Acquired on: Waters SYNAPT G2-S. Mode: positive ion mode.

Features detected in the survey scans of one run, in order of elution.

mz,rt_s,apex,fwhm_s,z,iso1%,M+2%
354.894,659,3.2e2,140,-,-,-
285.135,659,2.2e2,36,-,-,-
141.984,659,2.0e2,31,-,-,-
582.901,662,1.3e3,20,-,-,-
579.922,662,1.1e3,12,-,-,-
285.203,662,6.5e2,137,-,-,-
666.819,662,6.0e2,52,-,-,-
284.329,662,2.4e2,28,-,-,-
143.960,662,2.2e2,43,-,-,-
153.102,666,4.0e2,204,-,-,-
740.751,666,3.4e2,43,-,-,-
556.859,666,3.4e2,76,-,-,-
705.504,666,3.0e2,51,-,-,-
844.783,666,2.7e2,56,-,-,-
421.320,666,2.5e2,16,-,-,-
255.058,666,2.5e2,25,-,-,-
257.101,666,2.4e2,33,-,-,-
312.258,666,2.3e2,64,-,-,-
231.252,666,2.3e2,68,-,-,-
582.859,670,8.1e2,160,-,-,-
139.087,670,5.3e2,80,-,-,-
124.923,670,4.1e2,84,-,-,-
350.256,670,2.8e2,31,-,-,-
199.094,670,2.7e2,53,-,-,-
342.862,670,2.6e2,63,-,-,-
377.208,670,2.4e2,53,-,-,-
327.230,670,2.2e2,64,-,-,-
381.109,674,6.3e2,189,-,-,-
420.881,674,5.8e2,96,-,-,-
229.105,674,4.6e2,92,-,-,-
201.111,674,4.5e2,79,-,-,-
190.134,674,3.7e2,48,-,-,-
614.808,674,3.2e2,120,-,-,-
168.114,674,2.8e2,68,-,-,-
192.138,674,2.7e2,28,-,-,-
269.135,674,2.6e2,31,-,-,-
122.071,674,2.3e2,48,-,-,-
180.066,674,2.0e2,56,-,-,-
611.419,679,1.3e3,16,2,61,-
137.107,679,9.5e2,180,-,-,-
608.942,679,7.3e2,13,-,-,-
750.783,679,4.2e2,61,-,-,-
147.092,679,4.0e2,188,-,-,-
719.526,679,3.9e2,76,-,-,-
118.066,679,3.8e2,28,-,-,-
504.846,679,3.8e2,64,-,-,-
410.851,679,3.5e2,64,-,-,-
803.647,679,3.1e2,76,-,-,-
203.130,679,2.8e2,20,-,-,-
126.088,679,2.6e2,25,-,-,-
190.109,679,2.4e2,72,-,-,-
249.146,679,2.2e2,52,-,-,-
152.118,682,6.3e2,236,-,-,-
326.885,682,5.3e2,123,-,-,-
377.121,682,5.3e2,164,-,-,-
270.977,682,4.1e2,84,-,-,-
393.300,682,3.9e2,36,-,-,-
189.052,682,3.8e2,161,-,-,-
337.235,682,3.5e2,148,-,-,-
187.144,682,2.9e2,84,-,-,-
472.813,682,2.1e2,28,-,-,-
316.180,682,1.9e2,33,-,-,-
218.108,687,7.6e2,220,-,-,-
367.151,687,5.4e2,16,-,-,-
818.766,687,3.8e2,99,-,-,-
221.163,687,3.6e2,40,-,-,-
360.363,687,3.1e2,80,-,-,-
161.107,687,2.5e2,56,-,-,-
308.205,687,2.5e2,35,-,-,-
380.899,687,2.5e2,40,-,-,-
506.843,687,1.9e2,40,-,-,-
174.083,690,7.7e2,67,-,-,-
259.152,690,3.8e2,173,-,-,-
336.129,690,3.1e2,49,-,-,-
677.435,694,1.5e3,12,-,-,-
582.865,694,7.5e2,23,-,-,-
724.781,694,4.9e2,95,-,-,-
178.135,694,4.5e2,24,-,-,-
136.023,694,4.1e2,36,-,-,-
353.208,694,3.3e2,56,-,-,-
227.955,694,2.2e2,23,-,-,-
637.963,698,9.2e2,23,-,-,-
185.115,698,8.4e2,69,-,-,-
162.103,698,8.2e2,204,-,-,-
640.946,698,8.1e2,13,-,-,-
130.159,698,4.2e2,61,-,-,-
305.155,702,5.4e2,79,-,-,-
241.175,702,4.8e2,24,-,-,-
289.126,702,4.7e2,20,-,-,-
787.582,702,4.2e2,40,-,-,-
546.820,702,3.6e2,112,-,-,-
204.149,702,2.5e2,52,-,-,-
353.077,702,2.3e2,48,-,-,-
705.130,707,2.5e3,16,1,60,46
357.146,707,2.2e3,40,1,14,-
233.078,707,9.2e2,236,-,-,-
135.003,707,7.4e2,24,-,-,-
136.087,707,6.3e2,33,-,-,-
425.134,707,4.6e2,48,-,-,-
343.173,707,3.9e2,16,-,-,-
302.079,707,3.3e2,107,-,-,-
761.567,707,2.7e2,133,-,-,-
156.080,707,2.6e2,120,-,-,-
493.119,707,2.6e2,33,-,-,-
126.078,707,2.5e2,76,-,-,-
631.111,710,3.3e3,16,1,54,-
373.120,710,1.2e3,41,-,-,-
174.128,710,1.1e3,253,-,-,-
469.327,710,5.5e2,16,-,-,-
274.872,710,5.5e2,136,-,-,-
178.123,710,5.1e2,125,-,-,-
389.093,710,4.0e2,52,-,-,-
286.951,710,3.7e2,43,-,-,-
355.069,710,3.6e2,16,-,-,-
181.110,710,3.5e2,33,-,-,-
178.159,710,3.3e2,127,-,-,-
831.679,710,3.2e2,80,-,-,-
464.860,710,2.8e2,64,-,-,-
122.071,710,2.7e2,36,-,-,-
642.823,710,2.3e2,72,-,-,-
388.393,710,2.1e2,61,-,-,-
345.204,710,1.4e2,28,-,-,-
125.083,715,2.5e3,236,-,-,-
125.108,715,1.3e3,228,-,-,-
138.103,715,1.0e3,238,-,-,-
485.300,715,7.1e2,28,-,-,-
530.846,715,6.9e2,52,-,-,-
179.118,715,3.9e2,40,-,-,-
441.108,715,3.7e2,36,-,-,-
260.897,715,3.3e2,76,-,-,-
150.092,715,3.1e2,107,-,-,-
327.250,715,3.1e2,105,-,-,-
325.141,715,3.1e2,15,-,-,-
396.870,715,2.0e2,48,-,-,-
271.191,718,5.0e2,23,-,-,-
667.485,718,4.7e2,15,-,-,-
153.114,718,3.7e2,67,-,-,-
293.173,718,3.4e2,31,-,-,-
172.111,718,2.5e2,84,-,-,-
202.134,718,2.1e2,43,-,-,-
376.255,718,1.9e2,40,-,-,-
227.126,722,5.5e2,87,-,-,-
164.118,722,5.5e2,229,-,-,-
274.170,722,5.0e2,120,-,-,-
362.150,722,3.4e2,48,-,-,-
780.140,722,2.9e2,20,-,-,-
192.135,722,2.4e2,36,-,-,-
141.103,722,2.3e2,92,-,-,-
210.083,722,1.9e2,20,-,-,-
179.064,726,1.4e3,257,-,-,-
215.089,726,8.3e2,143,-,-,-
759.219,726,7.2e2,28,1,71,-
220.111,726,5.7e2,87,-,-,-
174.103,726,3.4e2,76,-,-,-
127.087,726,2.8e2,59,-,-,-
191.128,726,2.8e2,72,-,-,-
353.209,726,2.5e2,40,-,-,-
221.076,726,2.0e2,25,-,-,-
186.127,726,1.7e2,28,-,-,-
285.167,726,1.7e2,28,-,-,-
779.148,730,8.7e2,25,1,45,54
139.098,730,5.7e2,221,-,-,-
333.151,730,4.6e2,152,-,-,-
107.060,730,4.3e2,253,-,-,-
287.146,730,4.1e2,133,-,-,-
371.125,730,3.6e2,20,-,-,-
118.065,730,3.1e2,28,-,-,-
172.100,730,2.6e2,56,-,-,-
758.219,734,7.5e2,28,-,-,-
258.279,734,6.8e2,76,-,-,-
187.095,734,6.6e2,120,-,-,-
350.254,734,5.7e2,59,-,-,-
201.109,734,4.8e2,41,-,-,-
262.179,734,4.7e2,61,-,-,-
244.924,734,4.5e2,128,-,-,-
140.069,734,4.2e2,64,-,-,-
188.119,734,3.5e2,52,-,-,-
166.134,734,2.9e2,95,-,-,-
152.081,734,2.7e2,28,-,-,-
149.082,738,5.2e2,124,-,-,-
245.114,738,3.6e2,43,-,-,-
343.173,738,3.0e2,23,-,-,-
663.451,743,2.8e3,15,-,-,-
230.145,743,1.2e3,36,-,-,-
355.284,743,8.7e2,61,-,-,-
109.076,743,8.5e2,217,-,-,-
191.029,743,3.2e2,48,-,-,-
696.503,743,3.1e2,15,-,-,-
400.218,743,3.1e2,84,-,-,-
447.899,743,2.9e2,28,-,-,-
122.097,746,1.5e3,236,-,-,-
377.118,746,4.8e2,72,-,-,-
430.386,746,4.0e2,56,-,-,-
468.803,746,3.0e2,59,-,-,-
457.348,746,2.5e2,36,-,-,-
257.136,750,1.3e3,238,1,19,-
333.094,750,6.2e2,112,-,-,-
255.120,750,5.8e2,56,-,-,-
551.319,750,5.6e2,40,-,-,-
410.850,750,5.2e2,36,-,-,-
123.941,750,4.8e2,33,-,-,-
630.020,750,4.5e2,20,-,-,-
136.022,750,4.4e2,87,-,-,-
280.097,750,4.1e2,140,-,-,-
705.513,750,3.8e2,51,-,-,-
194.129,750,3.7e2,120,-,-,-
165.139,750,2.9e2,92,-,-,-
356.193,750,2.7e2,28,-,-,-
251.125,750,2.5e2,43,-,-,-
181.133,750,2.3e2,31,-,-,-
261.130,754,1.1e3,137,-,-,-
605.297,754,7.0e2,36,-,-,-
580.668,754,6.8e2,23,3,59,-
585.992,754,5.1e2,20,-,-,-
245.135,754,4.6e2,72,-,-,-
463.872,754,4.5e2,36,-,-,-
600.671,754,4.5e2,23,3,72,-
133.076,754,4.4e2,36,-,-,-
619.976,754,3.9e2,31,3,101,-
614.983,754,3.6e2,20,-,-,-
181.095,754,3.2e2,64,-,-,-
122.071,754,3.1e2,49,-,-,-
167.117,754,2.6e2,44,-,-,-
104.071,754,2.4e2,31,-,-,-
566.329,758,7.0e2,20,-,-,-
556.977,758,6.4e2,35,-,-,-
571.319,758,6.3e2,23,3,95,-
575.950,758,5.6e2,28,-,-,-
564.338,758,5.4e2,28,-,-,-
325.271,758,4.5e2,61,-,-,-
329.193,758,4.4e2,64,-,-,-
565.994,758,3.9e2,28,-,-,-
579.351,758,3.9e2,16,-,-,-
625.632,758,3.5e2,16,-,-,-
555.325,758,3.2e2,23,-,-,-
610.355,758,3.1e2,44,-,-,-
155.154,758,2.9e2,95,-,-,-
402.355,758,2.8e2,68,-,-,-
317.137,758,2.6e2,44,-,-,-
350.270,758,2.4e2,48,-,-,-
274.098,758,2.2e2,28,-,-,-
377.213,758,2.2e2,25,-,-,-
299.111,758,1.9e2,41,-,-,-
315.178,762,8.7e2,64,-,-,-
148.112,762,8.3e2,59,-,-,-
150.103,762,8.2e2,44,-,-,-
590.623,762,6.9e2,16,-,-,-
114.092,762,5.1e2,36,-,-,-
139.123,762,5.0e2,117,-,-,-
585.299,762,4.9e2,16,-,-,-
359.204,762,4.3e2,87,-,-,-
135.092,762,3.9e2,92,-,-,-
338.341,762,3.4e2,28,-,-,-
549.664,762,3.1e2,28,-,-,-
808.401,766,7.2e2,20,-,-,-
786.389,766,6.9e2,41,-,-,-
778.401,766,4.7e2,33,-,-,-
800.917,766,4.5e2,36,-,-,-
103.076,766,4.4e2,64,-,-,-
749.444,766,4.0e2,20,-,-,-
326.884,766,3.8e2,15,-,-,-
786.890,766,3.2e2,44,-,-,-
735.417,766,3.0e2,36,-,-,-
172.153,766,2.1e2,61,-,-,-
213.146,771,1.2e3,81,-,-,-
683.404,771,6.7e2,20,-,-,-
176.118,771,6.1e2,56,-,-,-
274.170,771,4.9e2,69,-,-,-
742.365,771,4.8e2,36,2,89,-
705.917,771,4.8e2,23,-,-,-
304.301,771,4.7e2,23,-,-,-
166.109,771,4.2e2,40,-,-,-
727.428,771,4.1e2,20,-,-,-
764.376,771,4.1e2,23,2,83,-
149.107,771,3.8e2,40,-,-,-
201.112,771,3.8e2,53,-,-,-
153.113,771,3.8e2,52,-,-,-
691.390,771,3.5e2,20,-,-,-
123.092,774,1.6e3,221,-,-,-
245.101,774,1.0e3,44,-,-,-
669.381,774,5.4e2,28,-,-,-
661.391,774,4.4e2,20,-,-,-
174.086,774,3.9e2,23,-,-,-
654.310,774,3.3e2,20,-,-,-
241.178,774,2.9e2,28,-,-,-
333.334,774,2.8e2,56,-,-,-
411.866,774,2.6e2,20,-,-,-
338.107,774,2.5e2,44,-,-,-
327.226,774,2.2e2,48,-,-,-
467.204,777,1.6e3,28,-,-,-
354.285,777,9.7e2,109,-,-,-
639.377,777,5.0e2,43,-,-,-
180.113,777,4.6e2,64,-,-,-
698.837,777,4.2e2,28,-,-,-
720.345,777,3.5e2,25,-,-,-
152.107,777,3.3e2,25,-,-,-
192.113,777,2.9e2,87,-,-,-
483.177,782,1.2e3,25,1,28,-
193.133,782,5.9e2,80,-,-,-
289.126,782,5.4e2,68,-,-,-
271.151,786,1.0e3,249,-,-,-
399.177,786,7.3e2,23,-,-,-
375.213,790,1.2e3,238,-,-,-
405.171,790,9.9e2,36,-,-,-
139.915,790,9.2e2,45,-,-,-
123.941,790,8.8e2,36,-,-,-
146.981,790,8.2e2,124,-,-,-
114.893,790,5.2e2,17,-,-,-
264.844,790,5.0e2,77,-,-,-
479.850,790,4.9e2,33,-,-,-
395.889,790,4.3e2,33,-,-,-
178.134,790,4.1e2,64,-,-,-
283.225,790,4.0e2,64,-,-,-
531.864,790,3.8e2,17,-,-,-
167.081,790,3.7e2,48,-,-,-
453.846,790,3.1e2,25,-,-,-
251.125,790,2.6e2,25,-,-,-
103.956,794,3.0e3,193,-,-,-
368.871,794,1.8e3,13,-,-,-
144.982,794,1.7e3,132,-,-,-
216.923,794,1.6e3,28,-,-,-
105.954,794,1.5e3,188,-,-,-
248.871,794,1.2e3,21,-,-,-
429.239,794,1.1e3,124,-,-,-
614.810,794,9.2e2,25,-,-,-
452.831,794,9.0e2,13,-,-,-
107.967,794,8.8e2,25,-,-,-
259.915,794,8.1e2,28,-,-,-
520.819,794,6.3e2,13,-,-,-
370.869,794,5.7e2,21,-,-,-
398.241,794,5.1e2,41,-,-,-
831.681,794,5.0e2,21,-,-,-
216.837,794,5.0e2,56,-,-,-
766.760,794,4.6e2,17,-,-,-
275.889,794,3.9e2,69,-,-,-
329.230,794,3.9e2,33,-,-,-
139.099,794,3.0e2,25,-,-,-
413.324,794,2.2e2,32,-,-,-
371.162,799,3.0e3,20,-,-,-
158.097,799,2.3e3,56,-,-,-
213.110,799,1.5e3,245,-,-,-
148.087,799,1.5e3,68,-,-,-
387.135,799,1.4e3,17,-,-,-
136.112,799,1.3e3,12,-,-,-
231.123,799,1.3e3,15,-,-,-
166.085,799,6.1e2,17,-,-,-
164.143,799,4.8e2,28,-,-,-
846.709,799,4.1e2,33,-,-,-
118.066,799,3.2e2,40,-,-,-
189.113,802,2.0e3,12,-,-,-
125.071,802,1.4e3,12,-,-,-
121.040,802,9.9e2,24,-,-,-
138.054,802,3.5e2,35,-,-,-
133.929,806,2.7e3,16,-,-,-
406.172,806,2.6e3,20,-,-,-
138.972,806,2.3e3,12,-,-,-
143.981,806,2.0e3,12,-,-,-
112.967,806,1.9e3,20,-,-,-
133.063,806,1.2e3,20,-,-,-
243.884,806,1.0e3,12,-,-,-
149.954,806,8.7e2,28,-,-,-
125.964,806,7.2e2,28,-,-,-
184.885,811,3.4e3,16,-,-,-
131.930,811,3.1e3,13,-,-,-
156.890,811,2.2e3,13,-,-,-
241.884,811,1.6e3,13,-,-,-
197.916,811,1.5e3,13,-,-,-
122.964,811,1.3e3,20,-,-,-
213.889,811,1.2e3,13,-,-,-
215.889,811,8.3e2,20,-,-,-
109.959,811,5.5e2,16,-,-,-
258.863,811,3.5e2,33,-,-,-
115.979,814,4.9e2,36,-,-,-
246.862,814,4.0e2,31,-,-,-
140.996,814,3.9e2,20,-,-,-
260.887,814,2.4e2,21,-,-,-
111.969,819,1.3e3,56,-,-,-
192.921,819,7.3e2,72,-,-,-
127.976,819,5.4e2,44,-,-,-
193.933,819,5.4e2,31,-,-,-
151.949,819,3.6e2,49,-,-,-
414.269,822,4.8e2,83,-,-,-
139.963,822,4.5e2,44,-,-,-
140.971,822,4.1e2,15,-,-,-
114.960,822,3.6e2,33,-,-,-
154.990,822,3.1e2,36,-,-,-
131.951,827,1.5e3,64,-,-,-
247.892,827,1.4e3,43,-,-,-
392.814,827,7.1e2,44,-,-,-
217.858,827,5.3e2,23,-,-,-
303.882,827,5.0e2,15,-,-,-
242.890,827,4.8e2,49,-,-,-
136.463,827,4.7e2,32,-,-,-
112.979,827,4.4e2,33,-,-,-
325.871,827,3.6e2,20,-,-,-
115.939,827,2.6e2,28,-,-,-
244.898,827,2.2e2,47,-,-,-
158.961,830,3.3e3,51,-,-,-
262.857,830,1.6e3,51,-,-,-
275.889,830,1.2e3,43,-,-,-
